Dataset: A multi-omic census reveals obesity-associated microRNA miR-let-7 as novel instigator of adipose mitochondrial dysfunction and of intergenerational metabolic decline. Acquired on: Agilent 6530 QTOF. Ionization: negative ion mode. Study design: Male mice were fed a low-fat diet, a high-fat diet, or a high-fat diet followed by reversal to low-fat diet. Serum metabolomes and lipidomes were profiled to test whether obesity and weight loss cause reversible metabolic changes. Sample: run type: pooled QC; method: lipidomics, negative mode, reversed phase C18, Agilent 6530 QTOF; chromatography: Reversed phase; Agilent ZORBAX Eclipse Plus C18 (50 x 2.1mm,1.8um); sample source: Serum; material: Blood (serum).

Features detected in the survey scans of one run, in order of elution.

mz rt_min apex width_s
601.229 2.77 1.8e3 8
391.245 2.77 1.8e3 5
827.466 2.77 1.7e3 5
463.205 2.77 1.6e3 10
276.992 2.77 1.5e3 17
347.217 2.77 1.4e3 9
415.301 2.77 1.1e3 10
495.365 2.83 1.2e3 10
349.237 2.88 1.9e3 13
479.375 2.88 1.4e3 11
421.156 2.91 1.9e3 8
479.367 2.91 1.1e3 14
269.244 2.91 1.1e3 12
508.355 2.91 9.5e2 5
225.005 2.91 9.3e2 9
101.000 2.92 1.1e3 6
234.977 2.94 8.7e2 16
687.415 2.97 1.0e3 8
277.188 2.97 1.2e3 4
335.220 2.97 9.0e2 38
340.124 2.98 8.9e2 10
685.432 2.98 1.3e3 5
323.218 2.99 1.7e3 8
422.141 2.99 9.5e2 8
376.101 2.99 1.2e3 80
143.022 3.00 1.8e3 182
665.248 3.00 1.7e3 8
400.146 3.00 1.2e3 37
291.199 3.00 1.0e3 28
405.219 3.00 9.4e2 9
555.213 3.00 9.2e2 8
576.430 3.00 9.0e2 8
557.451 3.00 8.6e2 5
855.453 3.01 1.9e3 8
313.192 3.01 1.6e3 4
811.675 3.01 1.6e3 4
116.972 3.01 1.5e3 59
861.467 3.01 1.5e3 7
473.209 3.01 1.4e3 8
351.227 3.01 1.3e3 8
596.365 3.01 1.3e3 7
741.235 3.01 1.2e3 8
479.251 3.01 1.2e3 8
641.420 3.01 1.1e3 5
1176.236 3.01 1.1e3 8
449.248 3.01 1.1e3 8
405.223 3.01 1.0e3 8
352.215 3.01 9.3e2 8
689.466 3.01 8.5e2 4
1057.680 3.01 8.3e2 4
401.134 3.01 8.2e2 33
276.991 3.05 1.7e3 10
750.528 3.05 1.0e3 10
747.247 3.05 8.5e2 9
469.257 3.11 9.8e2 7
641.409 3.11 1.4e3 4
509.331 3.12 1.4e3 9
217.122 3.12 9.2e2 23
397.230 3.12 1.0e3 16
620.450 3.12 9.1e2 7
415.308 3.13 8.3e2 16
759.498 3.14 9.7e2 9
373.017 3.14 9.5e2 14
538.382 3.14 1.1e3 5
138.020 3.15 8.6e2 12
306.026 3.15 1.2e3 72
576.428 3.15 1.1e3 8
341.111 3.17 1.3e3 79
276.991 3.18 1.5e3 33
495.368 3.18 1.2e3 7
633.483 3.18 1.1e3 4
493.253 3.18 1.0e3 3
423.267 3.18 1.6e3 12
1202.250 3.18 1.5e3 10
913.497 3.18 1.4e3 6
780.544 3.18 1.3e3 10
377.235 3.22 1.8e3 11
691.262 3.22 1.7e3 10
622.380 3.22 1.6e3 9
1053.729 3.22 1.6e3 6
1129.710 3.22 1.5e3 5
505.267 3.22 1.5e3 6
965.707 3.22 1.4e3 5
683.462 3.22 1.3e3 9
581.227 3.22 1.1e3 10
340.124 3.22 9.4e2 29
513.242 3.22 8.4e2 9
647.420 3.27 1.0e3 9
846.550 3.32 2.0e3 9
634.471 3.32 1.2e3 9
291.197 3.32 1.0e3 27
353.200 3.32 1.0e3 11
731.473 3.36 8.5e2 10
270.251 3.37 1.9e3 15
351.250 3.37 1.7e3 11
642.441 3.37 8.6e2 6
790.561 3.38 8.6e2 6
113.102 3.38 8.4e2 13
446.202 3.38 1.4e3 11
333.275 3.38 1.1e3 4
672.450 3.38 1.1e3 7
374.993 3.38 9.2e2 17
224.025 3.40 1.4e3 68
686.463 3.43 1.3e3 10
353.206 3.43 1.0e3 4
638.439 3.43 1.4e3 5
165.041 3.47 1.9e3 4
309.175 3.47 1.7e3 7
446.209 3.47 1.5e3 14
291.008 3.47 1.1e3 72
239.093 3.48 1.5e3 11
113.073 3.48 1.4e3 8
284.267 3.48 1.1e3 10
181.071 3.48 9.1e2 13
101.934 3.49 9.7e2 3
59.098 3.49 1.1e3 17
197.048 3.50 8.3e2 7
241.216 3.50 1.3e3 10
217.122 3.50 9.1e2 7
116.974 3.51 9.0e2 6
687.456 3.51 1.1e3 9
1370.780 3.51 1.9e3 5
296.267 3.52 1.1e3 5
575.706 3.54 1.3e3 6
738.460 3.54 8.3e2 6
309.177 3.55 1.4e3 8
227.203 3.55 9.4e2 5
639.411 3.55 8.3e2 3
284.270 3.56 1.1e3 2
627.424 3.58 1.3e3 5
659.433 3.59 8.7e2 7
201.033 3.61 2.0e3 3
658.456 3.62 8.2e2 8
700.479 3.62 1.6e3 9
446.204 3.62 1.6e3 14
239.056 3.63 1.0e3 1
621.478 3.64 1.4e3 7
421.156 3.64 1.4e3 15
217.123 3.64 8.5e2 2
113.072 3.65 1.4e3 9
630.475 3.65 1.3e3 7
306.026 3.65 1.3e3 14
357.280 3.65 1.8e3 6
423.312 3.66 1.2e3 6
389.292 3.66 1.1e3 5
358.996 3.66 8.5e2 8
422.138 3.67 9.4e2 1
197.050 3.67 9.2e2 9
456.993 3.67 8.8e2 7
239.089 3.67 1.4e3 2
227.201 3.68 1.1e3 15
400.146 3.68 1.1e3 23
422.148 3.68 9.3e2 1
305.217 3.69 1.2e3 4
1034.337 3.69 8.4e2 6
195.086 3.69 8.6e2 6
224.027 3.69 1.4e3 7
677.432 3.69 1.1e3 6
775.283 3.70 1.1e3 5
341.109 3.70 1.1e3 16
792.541 3.70 9.2e2 6
605.260 3.70 1.4e3 5
693.278 3.70 1.1e3 6
501.241 3.70 1.0e3 6
291.202 3.70 8.2e2 5
351.251 3.72 1.1e3 6
277.183 3.72 1.0e3 12
395.276 3.72 1.0e3 4
835.525 3.72 8.3e2 3
523.258 3.73 1.5e3 6
687.262 3.73 1.3e3 6
368.244 3.73 1.2e3 5
753.523 3.73 1.1e3 4
365.471 3.73 9.7e2 4
381.241 3.73 1.3e3 5
239.094 3.76 1.6e3 3
113.988 3.76 1.2e3 3
612.466 3.76 1.2e3 8
241.216 3.76 8.7e2 10
309.175 3.77 1.4e3 12
368.241 3.77 9.4e2 2
373.012 3.77 8.9e2 18
197.047 3.77 8.8e2 9
333.280 3.77 1.5e3 7
422.138 3.77 8.6e2 12
423.147 3.77 8.3e2 11
489.283 3.78 1.2e3 2
305.218 3.78 1.0e3 7
174.004 3.78 9.0e2 7
353.203 3.79 1.1e3 23
283.035 3.79 8.7e2 9
197.053 3.79 8.2e2 4
389.298 3.79 1.3e3 7
855.502 3.79 1.1e3 12
441.256 3.79 8.4e2 4
276.992 3.80 1.4e3 56
227.129 3.80 1.1e3 3
398.299 3.80 1.0e3 2
645.509 3.80 1.4e3 5
225.002 3.80 9.2e2 3
